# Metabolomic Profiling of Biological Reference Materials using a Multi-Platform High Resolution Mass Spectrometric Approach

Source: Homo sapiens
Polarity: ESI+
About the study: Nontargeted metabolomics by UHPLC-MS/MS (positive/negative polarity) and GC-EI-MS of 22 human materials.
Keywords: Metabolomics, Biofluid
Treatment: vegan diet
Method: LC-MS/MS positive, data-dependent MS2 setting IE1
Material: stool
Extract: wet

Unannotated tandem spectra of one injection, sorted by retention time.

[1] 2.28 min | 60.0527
abundant, >25%: [60.053]
low abundance, <5%: [54.006]

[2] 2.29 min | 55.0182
abundant, >25%: [53.003; 53.039; 55.018]
low abundance, <5%: [50.897; 51.023]

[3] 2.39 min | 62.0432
abundant, >25%: [62.043]
low abundance, <5%: [56.771; 60.084]

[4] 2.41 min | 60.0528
abundant, >25%: [60.053]
low abundance, <5%: [54.006]

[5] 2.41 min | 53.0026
abundant, >25%: [53.003]
less abundant, 5-25%: [53.039]

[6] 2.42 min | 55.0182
abundant, >25%: [53.003; 53.039; 55.018]
less abundant, 5-25%: [51.023]

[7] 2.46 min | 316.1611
abundant, >25%: [243.097; 316.164]
less abundant, 5-25%: [70.065; 225.087; 257.113; 299.136]
low abundance, <5%: [82.065; 112.087; 127.086; 152.082; 169.108; 180.113; 187.106; 197.092; 256.104; 256.130; 285.120; 298.127]

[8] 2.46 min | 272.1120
abundant, >25%: [134.060; 152.071; 272.115]
less abundant, 5-25%: [70.065; 103.039; 106.065; 175.119; 177.055; 213.087; 213.123; 224.092; 236.091; 254.101]
low abundance, <5%: [110.060; 116.071; 207.066; 226.118; 237.076]

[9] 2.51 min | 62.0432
abundant, >25%: [62.032; 62.037; 62.043]

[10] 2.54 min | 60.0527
abundant, >25%: [60.053]
low abundance, <5%: [54.006]

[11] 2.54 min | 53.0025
abundant, >25%: [53.003]
less abundant, 5-25%: [53.039]

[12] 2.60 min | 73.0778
abundant, >25%: [55.055; 56.058]
less abundant, 5-25%: [57.058; 58.061]
low abundance, <5%: [53.039; 54.042; 57.053; 61.011]
